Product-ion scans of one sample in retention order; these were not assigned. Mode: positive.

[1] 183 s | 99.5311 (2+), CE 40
56.9651 100%
58.5050 6%
67.5101 36%
72.0443 9%
76.5151 50%
77.0127 5%
79.0179 20%
85.5206 16%
88.0232 31%
97.0078 18%

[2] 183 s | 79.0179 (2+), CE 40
56.9651 100%
58.5048 6%
67.5100 39%
76.5152 42%
85.5206 6%

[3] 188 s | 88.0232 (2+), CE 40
56.9651 100%
58.5048 6%
67.5100 33%
76.5152 47%
79.0179 7%
85.5205 14%
88.0231 10%

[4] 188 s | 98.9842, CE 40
56.9651 100%
71.0492 5%
78.9970 5%
79.0178 24%
88.0232 30%
97.0077 26%
98.9841 60%

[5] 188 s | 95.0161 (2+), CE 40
51.9952 2%
56.9651 10%
62.9901 31%
64.9548 2%
67.0545 5%
68.0495 2%
71.6741 1%
95.0162 100%
104.7474 1%
113.0268 2%
117.2085 1%
183.9303 1%

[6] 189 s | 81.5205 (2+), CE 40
56.9651 100%
58.5049 6%
60.9580 15%
67.5100 39%
76.5151 52%
78.5117 9%
85.5205 8%

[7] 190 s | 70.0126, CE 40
56.9651 100%
58.5048 5%
67.5099 36%

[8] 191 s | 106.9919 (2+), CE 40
56.9651 12%
60.9580 11%
60.9867 5%
71.9295 4%
78.9973 5%
79.0543 18%
88.9527 31%
97.0076 100%
125.0111 5%
125.9609 6%

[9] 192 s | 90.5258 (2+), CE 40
56.9651 100%
58.5048 7%
67.5100 39%
76.5151 53%
79.0177 9%
85.5204 11%
88.0232 13%

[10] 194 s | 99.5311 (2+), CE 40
56.9651 100%
58.5049 6%
67.5100 35%
72.0445 9%
76.5151 61%
79.0179 21%
85.5206 15%
88.0231 32%
97.0078 18%
97.0285 4%

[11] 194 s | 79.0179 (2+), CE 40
56.9651 100%
58.5048 6%
67.5100 42%
76.5152 43%
85.5205 6%

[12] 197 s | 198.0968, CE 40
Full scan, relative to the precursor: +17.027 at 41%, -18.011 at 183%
56.7782 25%
69.0928 27%
86.6483 23%
122.7175 27%
159.0787 25%
174.9850 100%

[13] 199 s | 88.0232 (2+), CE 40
56.9651 100%
58.5048 6%
67.5100 32%
76.5152 49%
79.0178 6%
85.5205 12%
88.0234 9%

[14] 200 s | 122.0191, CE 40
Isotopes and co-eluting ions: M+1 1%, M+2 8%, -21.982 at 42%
56.9651 22%
61.0399 17%
84.9598 100%
95.0488 6%
97.0077 18%
102.9705 30%
105.0032 7%
122.0192 36%

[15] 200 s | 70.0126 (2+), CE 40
56.9651 100%
67.5100 33%
76.5152 43%
85.5207 8%

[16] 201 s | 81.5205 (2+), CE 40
56.9651 100%
58.5049 6%
60.9580 18%
67.5100 53%
69.5067 7%
76.5152 59%
78.5117 7%
85.5206 7%

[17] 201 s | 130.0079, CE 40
55.0545 8%
56.9651 33%
84.9595 100%
88.9524 14%
97.0077 38%
102.9701 22%
120.9808 14%

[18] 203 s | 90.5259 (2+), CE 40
56.9651 100%
58.5048 5%
67.5100 42%
76.5151 55%
79.0179 8%
85.5206 9%
88.0232 13%

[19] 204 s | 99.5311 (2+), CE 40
56.9651 100%
58.5048 9%
67.5100 39%
71.0492 5%
72.0445 8%
76.5151 60%
78.9970 6%
79.0179 21%
85.5205 16%
88.0232 41%
97.0076 19%

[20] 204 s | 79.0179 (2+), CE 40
56.9651 100%
58.5048 6%
67.5100 38%
76.5152 44%
85.5205 6%

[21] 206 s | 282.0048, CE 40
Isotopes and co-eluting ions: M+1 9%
91.0544 59%
112.0318 45%
119.0490 51%
136.0759 73%
170.8837 46%
208.0068 100%
280.0371 48%

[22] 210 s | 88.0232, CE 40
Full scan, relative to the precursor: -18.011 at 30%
56.9651 100%
79.0179 6%
88.0233 9%

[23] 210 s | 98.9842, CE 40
56.9651 100%
71.0494 5%
78.9970 6%
79.0178 27%
88.0232 28%
97.0077 25%
98.9841 65%

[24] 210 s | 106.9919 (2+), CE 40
56.9650 13%
60.9578 10%
78.9970 4%
79.0542 22%
88.9525 21%
88.9902 4%
97.0078 100%
125.0110 5%

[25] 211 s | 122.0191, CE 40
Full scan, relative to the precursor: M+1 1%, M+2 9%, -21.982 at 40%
56.9651 27%
61.0399 12%
84.9597 100%
97.0077 21%
102.9704 27%
105.0032 6%
122.0191 34%

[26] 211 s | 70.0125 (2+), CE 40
56.9651 100%
67.5100 44%
76.5150 48%
85.5204 5%

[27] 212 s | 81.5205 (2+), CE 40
56.9651 100%
58.5048 4%
60.9580 16%
67.5100 39%
69.5064 9%
76.5151 49%
78.5117 8%
85.5205 8%

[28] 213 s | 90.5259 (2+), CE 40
56.9651 100%
58.5049 5%
67.5100 41%
76.5152 50%
79.0179 8%
85.5205 9%
88.0233 12%

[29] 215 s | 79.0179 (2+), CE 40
56.9651 100%
58.5048 4%
67.5100 36%
76.5151 49%
85.5204 7%

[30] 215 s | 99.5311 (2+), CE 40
56.9651 100%
58.5049 10%
67.5100 51%
71.0490 4%
72.0442 9%
76.5151 54%
79.0177 29%
85.5204 12%
88.0232 34%
97.0077 20%

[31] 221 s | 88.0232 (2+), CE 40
56.9651 100%
58.5048 6%
67.5100 39%
76.5152 46%
79.0179 7%
85.5205 9%
88.0231 10%

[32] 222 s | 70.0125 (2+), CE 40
56.9651 100%
67.5100 37%
76.5151 59%
85.5204 6%

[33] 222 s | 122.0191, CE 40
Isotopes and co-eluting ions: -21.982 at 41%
56.9651 22%
61.0398 15%
84.9597 100%
97.0077 16%
102.9704 32%
105.0031 7%
122.0190 34%

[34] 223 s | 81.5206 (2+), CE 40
56.9651 100%
58.5049 5%
60.9581 16%
67.5101 45%
69.5066 8%
76.5151 51%
78.5116 10%
85.5204 8%

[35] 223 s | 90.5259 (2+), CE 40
56.9651 100%
58.5048 6%
67.5100 41%
76.5151 53%
79.0179 7%
85.5204 10%
88.0231 10%

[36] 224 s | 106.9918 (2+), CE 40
56.9651 17%
60.9579 19%
71.9295 4%
78.9970 4%
79.0543 20%
88.9527 31%
97.0078 100%
125.0111 5%

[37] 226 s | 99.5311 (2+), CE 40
56.9651 100%
58.5047 7%
67.5100 44%
72.0444 8%
76.5151 59%
78.9970 4%
79.0177 23%
85.5206 12%
88.0231 38%
97.0077 20%
97.0285 5%

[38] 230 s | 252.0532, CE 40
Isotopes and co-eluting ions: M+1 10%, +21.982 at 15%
84.9596 50%
109.0285 66%
113.0555 47%
127.0386 100%
134.1768 48%
171.9608 50%
191.0835 45%
200.7960 49%

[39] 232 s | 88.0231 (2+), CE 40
56.9651 100%
58.5048 6%
67.5100 35%
76.5152 50%
79.0179 8%
85.5205 12%
88.0234 10%

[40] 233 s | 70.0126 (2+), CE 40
56.9651 100%
58.5048 8%
67.5100 40%
76.5153 42%
85.5206 4%

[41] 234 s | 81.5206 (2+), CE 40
53.0390 4%
56.9651 100%
58.5049 7%
60.9579 14%
67.5100 45%
69.5068 5%
76.5152 48%
78.5118 10%
85.5207 7%

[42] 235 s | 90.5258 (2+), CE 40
56.9651 100%
58.5048 6%
67.5100 44%
76.5151 51%
79.0179 8%
85.5204 9%
88.0231 12%

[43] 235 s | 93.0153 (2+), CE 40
56.9651 93%
57.0338 8%
60.0925 4%
60.9580 100%
69.5065 49%
75.0263 8%
78.5118 54%
84.9596 35%
87.5170 6%
90.0195 9%
91.0105 5%
102.9701 6%
111.0464 5%

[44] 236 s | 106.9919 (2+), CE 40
56.9650 5%
60.9579 11%
78.9970 9%
79.0542 16%
88.9527 26%
97.0075 100%

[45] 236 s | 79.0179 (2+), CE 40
56.9651 100%
58.5049 5%
67.5100 34%
76.5151 50%
85.5204 9%

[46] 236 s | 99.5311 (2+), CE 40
56.9651 100%
58.5048 8%
67.5100 45%
71.0492 4%
72.0443 6%
76.5151 57%
78.9969 5%
79.0177 29%
85.5204 10%
88.0231 30%
97.0077 19%
97.0285 6%

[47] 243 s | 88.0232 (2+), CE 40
56.9651 100%
67.5100 35%
76.5152 50%
79.0180 7%
85.5206 11%
88.0231 9%

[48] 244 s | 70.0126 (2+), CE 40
56.9651 100%
67.5100 36%
76.5151 42%
85.5206 9%

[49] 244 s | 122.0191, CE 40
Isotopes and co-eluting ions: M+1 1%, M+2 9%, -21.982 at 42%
56.9651 22%
61.0398 13%
84.9597 100%
97.0078 17%
102.9704 26%
105.0032 8%
122.0191 33%

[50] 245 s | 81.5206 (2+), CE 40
56.9651 100%
58.5049 7%
60.9580 16%
67.5101 42%
69.5064 7%
76.5152 41%
78.5118 10%
85.5203 10%

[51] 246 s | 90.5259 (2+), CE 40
56.9651 100%
58.5049 7%
67.5100 43%
76.5151 53%
79.0179 7%
85.5204 8%
88.0231 12%

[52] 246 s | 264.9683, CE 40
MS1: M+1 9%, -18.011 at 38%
56.9650 100%
84.9597 18%
89.9062 13%
201.0070 84%
203.0213 21%

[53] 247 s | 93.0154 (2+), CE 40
50.0979 4%
56.9651 81%
57.0338 8%
60.9580 100%
64.9549 5%
67.5100 5%
69.5066 34%
75.0260 11%
76.5150 5%
78.5117 58%
81.0143 4%
82.7081 5%
82.7616 4%
84.9597 54%
87.5171 11%
90.0196 8%
91.0102 9%
102.9700 6%

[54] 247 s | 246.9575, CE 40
53.1849 91%
55.3633 86%
70.9102 100%
74.3478 94%
80.3983 85%
133.9612 100%
135.6063 89%
145.2155 86%
196.9527 88%

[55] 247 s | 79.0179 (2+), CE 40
56.9651 100%
58.5048 5%
67.5100 32%
76.5151 47%
85.5204 9%

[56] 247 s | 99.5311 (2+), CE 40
56.9651 100%
58.5049 11%
67.5100 45%
71.0492 4%
72.0444 8%
76.5151 52%
78.9970 4%
79.0177 27%
85.5204 12%
88.0231 28%
97.0077 18%

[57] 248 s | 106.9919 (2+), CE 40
56.9651 7%
60.9580 15%
78.9973 13%
79.0545 23%
88.9528 32%
97.0077 100%
125.9604 6%

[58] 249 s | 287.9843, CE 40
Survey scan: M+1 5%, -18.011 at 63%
56.9651 86%
182.9958 16%
201.0065 100%
203.0235 14%
204.8844 13%
219.0180 45%
224.9288 11%
282.9798 26%

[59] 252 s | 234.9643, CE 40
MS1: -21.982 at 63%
51.3065 40%
75.1550 51%
84.9598 100%
96.2765 49%
108.0675 43%
110.2521 48%
117.2958 48%
123.2618 47%
134.6745 47%
154.3848 45%

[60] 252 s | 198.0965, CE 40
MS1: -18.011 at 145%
59.0388 16%
173.8954 18%
174.9848 100%

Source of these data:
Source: Canis lupus familiaris
Acquired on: Thermo Q Exactive Orbitrap
This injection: material: serum; chromatography: Reversed phase; ACE Excel 2 C18-PFP (100 x 2.1mm, 2um)
Dataset: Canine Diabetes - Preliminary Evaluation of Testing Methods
